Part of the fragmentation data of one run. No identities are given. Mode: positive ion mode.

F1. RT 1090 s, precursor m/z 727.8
179.0 784
184.1 722
369.2 692
433.2 738
469.8 815
480.7 922
563.8 722
595.4 999
596.7 753
669.8 784

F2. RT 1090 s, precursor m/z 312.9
140.6 420
260.9 428
276.9 999
290.0 389
290.4 428
290.9 396
294.9 491
299.9 452
307.4 420
313.2 420

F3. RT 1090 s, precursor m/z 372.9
59.4 355
163.2 317
182.9 317
198.1 339
240.7 322
300.4 333
319.9 300
354.9 999
358.5 311
372.9 524

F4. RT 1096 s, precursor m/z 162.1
101.9 280
116.0 307
117.0 333
128.0 344
132.3 333
134.0 999
134.4 291
139.6 280
140.6 322
152.0 270

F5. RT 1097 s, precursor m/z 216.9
143.9 457
167.0 999
175.0 418
182.9 465
191.9 503
193.0 503
194.0 418
200.9 418
201.9 519
217.1 403

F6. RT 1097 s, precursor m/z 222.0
98.0 443
143.5 487
178.9 521
181.0 782
186.9 400
197.5 469
200.9 999
204.0 400
217.1 460
218.7 452

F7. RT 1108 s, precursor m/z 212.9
107.0 243
116.0 243
125.0 309
134.0 999
134.0 235
143.0 455
163.0 255
194.9 316
195.2 243
206.9 262

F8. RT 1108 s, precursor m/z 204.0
54.7 429
104.0 429
105.0 400
117.0 422
139.0 999
157.0 407
172.9 400
178.9 533
179.9 444
185.0 873

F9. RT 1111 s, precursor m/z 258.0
46.9 464
129.0 526
135.2 428
171.0 508
171.6 464
205.0 464
213.0 437
218.9 464
229.9 455
234.9 999

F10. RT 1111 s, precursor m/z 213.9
69.8 577
124.8 517
125.0 482
128.1 551
134.0 999
143.0 715
166.0 525
182.9 586
189.5 568
191.9 801

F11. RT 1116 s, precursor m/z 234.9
134.9 250
153.0 267
182.0 259
198.9 666
200.9 451
209.9 329
216.9 579
217.9 280
226.5 289
235.0 999

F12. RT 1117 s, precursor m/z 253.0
130.2 185
198.9 397
213.0 176
216.9 294
217.9 279
218.9 279
221.9 176
235.0 999
235.9 212
253.0 436

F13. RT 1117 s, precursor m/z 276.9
180.9 354
198.9 376
199.0 282
214.9 282
216.9 504
227.1 295
235.0 999
235.9 393
236.9 376
253.0 380

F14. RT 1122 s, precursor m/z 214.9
45.9 419
62.1 419
125.0 395
134.0 999
147.0 516
150.0 419
157.0 435
185.1 459
200.9 443
205.5 459

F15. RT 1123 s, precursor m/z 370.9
211.0 293
218.0 283
230.9 288
241.1 384
255.1 408
260.5 293
268.0 303
318.9 303
354.9 999
355.9 370

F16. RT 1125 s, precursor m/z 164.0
88.9 362
107.0 421
125.0 619
132.5 368
134.0 999
134.5 350
137.0 356
139.6 759
142.1 345
148.6 362

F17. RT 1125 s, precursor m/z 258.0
146.2 421
155.4 374
163.1 374
182.9 380
198.9 571
216.9 999
234.9 863
250.9 557
253.0 578
258.0 408

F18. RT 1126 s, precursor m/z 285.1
191.1 354
197.9 374
220.0 348
241.4 342
245.1 329
252.3 387
255.5 354
260.9 335
260.9 380
285.1 999

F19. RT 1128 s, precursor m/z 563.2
63.4 323
166.1 259
399.1 264
447.2 253
467.7 294
478.8 259
482.7 259
540.8 253
560.8 282
563.2 999

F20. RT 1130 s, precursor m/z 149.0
50.8 367
112.5 669
117.5 412
130.0 358
130.4 422
131.1 376
134.0 999
137.5 385
143.0 495
143.5 467

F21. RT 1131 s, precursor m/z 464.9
120.1 504
127.1 487
244.6 608
298.1 625
342.4 504
354.0 460
401.1 478
428.8 999
432.5 469
465.2 712

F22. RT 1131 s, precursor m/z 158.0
86.1 388
107.0 459
107.0 388
117.0 346
122.0 275
125.0 635
125.5 265
134.0 999
136.0 455
145.5 265

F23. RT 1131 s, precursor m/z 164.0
88.4 391
112.0 432
114.1 439
116.0 527
125.0 797
128.1 425
134.0 398
137.0 479
139.6 999
143.0 777

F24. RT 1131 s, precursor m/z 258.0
85.0 360
95.1 404
117.7 419
165.0 455
198.0 441
198.9 353
217.9 360
232.9 419
235.0 999
252.9 419

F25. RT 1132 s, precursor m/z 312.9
222.9 565
251.9 503
258.9 767
267.0 434
273.9 457
276.9 999
285.9 457
294.9 875
296.9 643
312.9 713

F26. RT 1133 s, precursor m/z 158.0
98.0 217
107.0 521
116.5 217
125.0 419
131.0 228
134.0 999
134.5 206
135.0 408
140.5 224
143.0 330

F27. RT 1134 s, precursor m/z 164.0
107.0 388
116.0 687
125.0 573
127.0 350
128.1 592
134.0 999
135.0 395
143.0 598
143.5 363
144.0 477

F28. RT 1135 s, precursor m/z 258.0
158.9 731
210.0 503
216.9 999
231.9 455
232.9 512
235.0 536
237.9 463
244.3 479
248.0 447
253.0 471

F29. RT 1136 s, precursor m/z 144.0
57.1 658
89.0 683
98.0 721
104.0 999
111.0 645
125.0 822
128.1 721
134.5 632
134.5 721
144.0 658

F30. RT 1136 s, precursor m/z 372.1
162.9 496
171.0 456
181.0 456
221.1 440
261.9 440
318.0 440
354.9 488
355.9 999
367.9 480
372.1 755

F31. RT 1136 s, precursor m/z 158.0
60.9 369
115.5 369
116.0 999
116.9 363
117.0 395
125.0 382
134.0 999
134.5 604
134.9 477
143.0 395

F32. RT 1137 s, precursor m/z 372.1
169.1 407
208.1 344
312.9 441
335.4 434
337.9 475
338.0 379
354.9 999
355.9 358
355.9 372
372.1 902

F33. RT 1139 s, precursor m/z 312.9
165.8 492
247.0 400
248.8 435
258.9 357
263.9 371
275.0 542
294.9 999
296.2 407
300.4 371
301.9 407

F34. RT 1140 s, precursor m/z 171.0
49.6 272
107.0 246
109.0 326
116.0 272
116.9 401
130.0 299
134.9 999
136.9 358
153.0 262
155.0 294

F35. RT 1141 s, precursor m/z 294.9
103.3 442
160.3 480
207.1 412
214.8 389
214.9 381
249.0 404
270.4 389
270.9 397
294.9 397
295.1 999

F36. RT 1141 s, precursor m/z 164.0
89.0 353
108.0 402
109.0 366
116.9 372
125.0 591
134.0 999
139.6 378
143.0 749
145.9 360
150.0 372

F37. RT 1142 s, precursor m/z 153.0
101.0 447
111.0 438
116.9 736
116.9 473
129.1 482
130.5 587
131.0 421
132.0 456
134.9 999
143.0 500

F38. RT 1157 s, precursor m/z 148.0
106.0 369
107.5 453
117.5 369
125.0 423
128.5 438
130.0 999
133.0 361
133.0 353
144.0 392
146.1 500

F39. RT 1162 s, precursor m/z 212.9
116.0 436
125.0 406
126.0 646
134.0 999
143.0 451
173.6 458
189.3 421
194.0 451
195.0 503
200.9 661

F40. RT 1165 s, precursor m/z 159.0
107.0 531
116.0 673
118.0 376
125.0 354
126.0 369
128.5 390
134.0 999
134.5 397
135.5 354
143.0 829

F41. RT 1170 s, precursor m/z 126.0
111.0 999

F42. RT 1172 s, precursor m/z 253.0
164.5 321
182.9 336
198.9 994
214.4 287
216.9 588
228.0 321
234.9 999
237.0 346
240.9 292
253.0 752

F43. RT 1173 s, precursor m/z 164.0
107.0 362
116.0 702
125.0 604
134.0 796
136.0 318
138.1 313
139.6 680
140.7 329
143.0 999
151.1 340

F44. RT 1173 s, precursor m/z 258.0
162.0 448
166.3 482
168.9 482
198.9 913
216.9 999
223.1 534
229.9 491
231.1 482
234.9 775
253.0 551

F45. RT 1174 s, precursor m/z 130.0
71.4 711
97.5 711
106.5 999
113.9 796
116.9 796
130.0 660

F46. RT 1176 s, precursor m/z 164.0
116.0 800
118.9 335
121.5 346
125.0 392
130.5 340
130.6 346
134.0 999
134.9 545
143.0 369
151.0 346

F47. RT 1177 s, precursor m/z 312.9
156.1 637
201.6 534
274.2 594
276.9 973
282.4 491
294.9 999
296.9 775
299.9 508
312.8 500
312.9 680

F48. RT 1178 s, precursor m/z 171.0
75.1 518
116.0 509
116.9 999
125.0 881
134.0 518
134.9 808
135.0 500
139.6 654
152.9 781
161.0 490

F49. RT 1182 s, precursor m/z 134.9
81.2 698
98.0 555
107.1 650
116.0 999
116.9 571
124.0 698
125.0 793
125.5 365
134.9 619

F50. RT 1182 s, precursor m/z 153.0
116.9 396
119.0 326
119.0 364
123.5 282
126.0 282
131.0 288
134.9 999
148.6 244
149.6 293
153.0 440

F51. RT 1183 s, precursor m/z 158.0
98.0 398
107.0 473
117.0 556
119.0 421
133.3 451
134.0 999
135.0 466
138.0 390
143.0 668
158.0 398

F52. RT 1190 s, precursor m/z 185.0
107.0 999
116.0 487
125.0 948
126.0 495
134.0 802
135.0 478
143.0 845
143.5 658
149.0 495
164.0 538

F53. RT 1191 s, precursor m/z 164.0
107.0 850
116.0 605
125.0 850
126.0 491
128.0 517
134.0 999
134.5 508
139.6 789
143.0 771
148.6 473

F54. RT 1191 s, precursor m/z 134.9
57.2 396
108.0 431
116.0 999
116.9 310
124.0 310
125.0 517
125.5 534
126.1 129
126.3 121
134.9 801

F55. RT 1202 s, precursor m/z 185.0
98.0 699
116.0 398
126.0 392
131.0 405
134.0 999
134.9 457
143.0 966
145.5 398
157.0 431
173.0 464

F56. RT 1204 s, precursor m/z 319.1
138.1 364
143.5 385
198.1 450
215.0 378
274.6 357
285.1 371
285.6 371
285.7 392
302.1 999
316.9 392

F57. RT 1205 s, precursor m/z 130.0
49.0 487
67.8 573
69.0 682
97.5 755
115.1 292
115.5 341
116.9 999
121.5 707

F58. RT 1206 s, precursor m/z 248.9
77.8 772
136.1 847
151.0 923
177.9 681
178.6 999
195.0 802
200.9 923
203.4 772
227.0 893
242.1 908

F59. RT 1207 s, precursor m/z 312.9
102.8 489
213.1 374
214.9 374
248.9 431
252.8 460
265.0 388
276.9 503
294.9 999
299.9 668
312.9 489

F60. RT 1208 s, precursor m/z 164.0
107.5 554
122.1 518
125.0 990
128.6 509
134.0 999
134.5 581
139.4 527
143.0 763
145.6 536
148.6 581

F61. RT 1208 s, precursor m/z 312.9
208.9 364
244.4 364
262.9 339
267.0 438
276.9 679
294.9 999
301.4 413
302.0 395
302.9 432
312.9 574

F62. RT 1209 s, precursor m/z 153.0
79.3 401
107.0 310
113.5 386
114.0 318
116.0 295
116.9 999
131.0 348
134.9 598
135.9 303
152.9 666

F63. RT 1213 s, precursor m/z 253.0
146.0 117
170.2 124
198.9 325
216.9 525
227.9 149
230.9 124
231.4 131
235.0 999
236.9 129
253.0 181

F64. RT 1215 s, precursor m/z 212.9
116.0 604
125.0 538
134.0 999
134.5 489
153.0 340
164.0 324
173.0 368
182.9 324
194.0 329
200.9 335

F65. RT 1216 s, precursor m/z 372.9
138.1 487
151.8 469
184.0 513
201.2 599
253.1 513
259.9 495
263.4 495
336.9 599
346.5 504
354.9 999

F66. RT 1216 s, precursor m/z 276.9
116.9 222
134.9 222
153.1 246
174.5 238
189.6 230
213.4 262
213.9 373
216.9 226
235.0 999
245.9 285

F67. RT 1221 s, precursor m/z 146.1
82.2 452
104.0 686
116.0 634
122.0 791
123.0 487
125.0 999
134.0 452
134.0 782
143.5 478
146.1 460

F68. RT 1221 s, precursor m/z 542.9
197.1 282
231.2 313
437.3 330
448.9 298
480.5 335
498.5 999
498.7 298
500.1 292
508.0 282
513.8 351

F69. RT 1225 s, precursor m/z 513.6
381.5 521
401.4 546
420.0 487
454.7 478
461.2 521
462.0 495
513.3 999
513.4 444
513.6 538
513.9 572

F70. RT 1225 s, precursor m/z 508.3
358.7 331
412.9 337
413.8 281
428.8 343
451.6 418
484.6 325
497.4 306
508.0 805
508.3 999
508.3 350

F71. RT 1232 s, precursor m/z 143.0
96.0 267
98.0 267
104.0 709
115.9 244
116.9 290
121.5 359
122.0 999
132.0 328
133.8 412
140.5 297

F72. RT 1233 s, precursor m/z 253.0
95.1 226
106.6 180
155.0 185
198.9 206
216.9 652
223.9 240
228.4 188
235.0 999
237.0 319
253.0 539

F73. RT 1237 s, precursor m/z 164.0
92.0 353
101.0 358
119.0 358
134.0 999
135.0 294
137.1 465
139.6 449
148.6 315
149.1 294
155.0 539

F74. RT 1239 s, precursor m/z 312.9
258.9 611
273.4 349
276.9 857
277.9 415
284.4 322
290.9 606
291.9 415
294.9 999
296.9 508
312.9 759

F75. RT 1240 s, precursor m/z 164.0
111.0 543
119.0 525
132.5 517
134.0 465
135.0 482
138.1 500
139.6 999
143.0 517
144.0 491
148.6 543

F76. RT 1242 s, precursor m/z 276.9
162.5 367
188.9 349
198.9 770
199.0 512
216.9 999
235.0 860
237.0 457
252.0 373
253.0 559
258.0 488

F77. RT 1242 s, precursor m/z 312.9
232.9 645
244.5 375
258.9 472
274.0 458
276.9 506
284.1 402
291.9 444
294.9 999
295.8 416
304.2 381

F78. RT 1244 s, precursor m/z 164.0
98.0 234
116.0 999
121.5 246
128.5 238
134.0 264
139.6 428
143.0 402
144.0 251
148.6 415
149.6 316

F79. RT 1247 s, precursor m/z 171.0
93.6 389
107.0 465
116.0 336
130.0 999
134.0 374
134.9 701
143.5 359
150.9 458
153.0 526
155.0 435

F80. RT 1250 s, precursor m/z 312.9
239.9 355
249.4 518
250.0 348
250.4 392
257.7 481
258.9 637
258.9 400
262.9 348
291.9 429
294.9 999

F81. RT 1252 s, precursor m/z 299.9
203.1 675
212.1 759
231.9 746
239.9 703
256.1 858
261.6 900
273.4 999
275.9 689
284.9 732
285.0 928

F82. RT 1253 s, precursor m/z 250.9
100.0 344
121.1 358
159.0 338
198.9 407
216.9 703
224.0 338
234.0 317
235.0 999
239.9 393
248.9 531

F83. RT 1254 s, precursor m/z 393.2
253.9 428
302.9 347
306.9 442
308.9 387
324.9 353
335.9 510
337.2 435
375.2 652
380.6 333
393.2 999

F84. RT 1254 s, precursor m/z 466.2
319.1 295
339.4 295
361.2 295
368.9 307
383.8 301
384.6 295
388.8 320
397.1 301
401.2 346
466.2 999

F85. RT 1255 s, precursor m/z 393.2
159.1 291
181.0 286
244.1 281
329.9 276
336.9 422
375.2 387
376.2 331
377.9 331
381.7 311
393.2 999

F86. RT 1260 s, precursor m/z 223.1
51.9 580
106.9 518
134.9 660
164.1 500
165.0 999
167.0 535
170.9 571
171.1 535
185.0 767
185.0 490

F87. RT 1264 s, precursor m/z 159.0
89.0 506
90.9 280
98.0 373
107.0 422
116.0 266
125.0 431
134.0 999
137.6 253
139.6 275
143.5 249

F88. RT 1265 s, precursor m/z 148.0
89.0 417
107.0 488
114.1 417
125.0 464
126.0 692
130.0 433
132.1 401
134.0 999
134.0 385
135.0 409

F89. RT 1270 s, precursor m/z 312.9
110.3 398
213.1 391
268.9 391
272.1 447
272.5 426
276.9 664
281.9 412
282.5 398
287.1 510
294.9 999

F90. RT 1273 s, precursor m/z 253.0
122.3 263
198.9 370
216.9 999
221.9 292
222.4 268
235.0 901
237.0 351
243.1 302
252.9 302
253.0 356

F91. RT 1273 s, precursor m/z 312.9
110.2 586
198.0 495
228.1 545
258.9 611
259.8 537
261.1 503
276.9 999
294.9 809
299.4 471
309.9 462

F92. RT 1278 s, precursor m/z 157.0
98.0 567
107.0 990
116.0 774
117.0 630
125.0 999
125.9 513
134.0 981
134.9 747
143.0 936
157.0 648

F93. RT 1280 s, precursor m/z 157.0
116.0 424
125.0 628
125.0 477
130.1 379
134.0 515
134.5 484
135.0 999
143.0 560
144.0 401
157.0 409

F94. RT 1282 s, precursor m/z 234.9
160.0 432
187.1 533
189.0 483
197.0 449
198.9 533
211.5 567
214.9 567
216.9 999
223.6 491
235.0 821

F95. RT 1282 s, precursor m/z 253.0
72.4 240
158.1 261
193.9 232
198.9 556
200.9 299
200.9 232
216.9 991
234.9 999
241.2 240
253.0 348

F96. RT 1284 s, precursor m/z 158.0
116.5 528
117.0 993
120.9 346
125.0 364
129.0 572
134.0 999
135.0 358
143.0 647
144.0 377
146.0 371

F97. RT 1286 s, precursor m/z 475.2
259.1 464
270.1 491
271.2 438
285.1 692
299.1 683
312.9 491
353.9 473
392.3 526
456.8 447
475.2 999

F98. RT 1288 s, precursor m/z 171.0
99.0 539
116.0 516
125.0 809
129.5 452
130.0 753
134.0 428
134.9 500
143.0 452
143.5 547
152.9 999

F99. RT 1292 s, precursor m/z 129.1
47.9 494
64.6 129
67.0 611
87.5 306
106.5 482
111.5 447
116.9 494
117.0 212
126.5 599
129.1 999

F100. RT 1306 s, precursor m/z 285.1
160.9 473
183.9 482
197.6 473
214.1 473
260.9 500
270.9 562
272.9 482
284.9 464
285.1 999
285.3 687

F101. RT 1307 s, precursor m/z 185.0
125.0 486
126.0 532
134.0 504
143.0 972
157.9 495
163.1 669
164.0 550
164.5 504
173.0 999
181.1 495

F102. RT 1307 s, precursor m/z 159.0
89.4 250
113.0 301
117.0 647
125.0 416
125.5 278
134.0 999
136.0 273
136.0 287
143.0 749
156.0 254

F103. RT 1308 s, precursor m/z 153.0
68.7 388
91.9 350
116.9 358
126.0 320
134.7 373
134.9 999
135.9 313
137.1 350
151.1 350
152.9 455

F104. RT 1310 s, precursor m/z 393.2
138.5 452
161.1 478
284.4 538
290.0 470
339.9 470
353.7 572
368.9 470
371.8 470
378.6 452
393.2 999

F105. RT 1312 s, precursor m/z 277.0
161.0 417
162.9 401
192.4 448
198.9 401
212.9 787
216.9 645
235.0 999
236.9 488
239.9 401
268.4 440

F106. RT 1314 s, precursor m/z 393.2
313.2 401
330.4 376
339.9 495
346.7 470
348.9 461
355.8 512
363.9 401
377.9 640
379.2 452
393.2 999

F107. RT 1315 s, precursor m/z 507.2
149.1 379
167.0 596
211.1 387
272.9 387
299.1 500
313.2 411
357.8 427
388.9 395
424.8 419
507.2 999

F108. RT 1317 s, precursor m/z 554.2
176.1 418
313.2 441
383.2 426
392.8 496
505.3 457
518.2 604
536.2 999
537.2 635
554.2 867
554.3 449

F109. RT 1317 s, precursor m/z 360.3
166.9 428
239.1 411
255.1 411
275.9 495
291.9 420
295.5 537
300.0 462
325.1 487
347.6 487
360.3 999

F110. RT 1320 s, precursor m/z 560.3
288.9 134
336.1 134
367.5 134
387.0 143
398.6 146
417.2 166
464.2 146
484.3 175
523.2 196
560.3 999

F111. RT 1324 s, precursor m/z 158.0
68.5 235
107.0 286
107.0 406
114.0 235
117.0 230
117.0 299
134.0 999
135.0 243
143.0 704
143.5 414

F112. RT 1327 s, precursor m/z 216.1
116.9 596
145.5 491
147.0 517
157.0 727
166.8 561
167.0 999
174.4 535
176.0 552
183.1 543
194.9 491

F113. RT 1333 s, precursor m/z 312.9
180.9 666
232.9 559
258.9 595
260.9 690
276.9 725
278.9 571
294.9 999
295.6 797
295.9 749
312.9 797

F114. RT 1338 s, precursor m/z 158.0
107.0 246
116.0 412
125.0 461
126.0 246
127.6 255
134.0 999
135.0 251
143.0 282
143.0 408
143.5 246

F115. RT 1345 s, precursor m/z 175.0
97.9 257
118.0 247
134.5 278
135.0 267
137.0 262
154.1 313
157.0 419
171.0 343
175.0 999
175.0 343

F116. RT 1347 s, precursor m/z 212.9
107.0 413
125.0 999
134.0 442
134.5 420
143.0 427
144.0 434
148.9 536
166.0 413
201.5 507
213.1 434

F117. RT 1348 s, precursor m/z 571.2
299.1 999
341.3 388
357.0 388
417.1 432
441.9 403
466.1 403
487.8 425
491.8 574
506.3 395
513.8 425

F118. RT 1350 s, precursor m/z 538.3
398.3 322
433.2 333
480.5 344
489.3 295
498.5 442
502.3 289
503.2 311
508.0 279
538.3 999
538.4 311

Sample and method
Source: Mus musculus
Mass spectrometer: maXis
Material: intestine
Project: Autism MIA mouse model 20140808
Keywords: proteomics
Repository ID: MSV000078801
